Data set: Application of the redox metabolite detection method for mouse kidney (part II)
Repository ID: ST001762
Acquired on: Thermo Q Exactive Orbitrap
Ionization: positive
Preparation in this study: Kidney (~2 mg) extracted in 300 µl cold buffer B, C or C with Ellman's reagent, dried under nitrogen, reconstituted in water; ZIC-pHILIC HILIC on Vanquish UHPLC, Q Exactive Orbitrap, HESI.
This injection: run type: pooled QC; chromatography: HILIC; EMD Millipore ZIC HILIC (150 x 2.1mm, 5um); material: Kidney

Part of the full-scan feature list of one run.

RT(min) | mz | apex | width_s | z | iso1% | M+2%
6.98 | 273.048 | 1.0e5 | 20 | - | - | -
6.98 | 481.058 | 1.0e5 | 20 | - | - | -
6.98 | 172.037 | 9.2e4 | 19 | - | - | -
6.98 | 304.102 | 4.6e4 | 15 | - | - | -
6.98 | 332.185 | 3.9e4 | 55 | - | - | -
6.98 | 150.027 | 3.7e4 | 12 | - | - | -
6.98 | 217.107 | 3.2e4 | 12 | - | - | -
6.98 | 195.138 | 2.7e4 | 18 | - | - | -
7.00 | 188.054 | 4.7e4 | 20 | - | - | -
7.00 | 396.916 | 4.4e4 | 52 | - | - | -
7.00 | 131.090 | 4.2e4 | 15 | - | - | -
7.00 | 332.999 | 3.5e4 | 52 | - | - | -
7.00 | 170.152 | 3.3e4 | 9 | - | - | -
7.00 | 142.086 | 3.0e4 | 27 | - | - | -
7.03 | 177.087 | 2.2e5 | 17 | - | - | -
7.03 | 344.892 | 4.5e4 | 69 | - | - | -
7.03 | 395.097 | 3.8e4 | 8 | - | - | -
7.03 | 234.134 | 3.8e4 | 37 | - | - | -
7.03 | 220.177 | 3.4e4 | 46 | - | - | -
7.03 | 74.060 | 3.3e4 | 26 | - | - | -
7.03 | 117.139 | 3.1e4 | 13 | - | - | -
7.05 | 192.074 | 1.6e5 | 17 | - | - | -
7.05 | 185.165 | 6.6e4 | 42 | - | - | -
7.05 | 126.102 | 5.4e4 | 46 | - | - | -
7.05 | 109.076 | 4.1e4 | 14 | - | - | -
7.05 | 96.068 | 3.8e4 | 18 | - | - | -
7.08 | 506.053 | 5.1e4 | 12 | - | - | -
7.08 | 129.102 | 4.1e4 | 24 | - | - | -
7.08 | 202.042 | 3.8e4 | 14 | - | - | -
7.10 | 171.090 | 2.2e5 | 20 | - | - | -
7.10 | 494.090 | 2.0e5 | 21 | 1 | 23 | -
7.10 | 267.038 | 1.8e5 | 21 | - | - | -
7.10 | 170.086 | 1.3e5 | 9 | - | - | -
7.10 | 288.203 | 1.0e5 | 27 | - | - | -
7.10 | 269.034 | 7.5e4 | 20 | - | - | -
7.10 | 216.123 | 7.3e4 | 43 | - | - | -
7.10 | 125.090 | 7.1e4 | 21 | - | - | -
7.10 | 170.082 | 6.8e4 | 8 | - | - | -
7.10 | 514.978 | 5.0e4 | 23 | - | - | -
7.10 | 464.144 | 3.8e4 | 18 | - | - | -
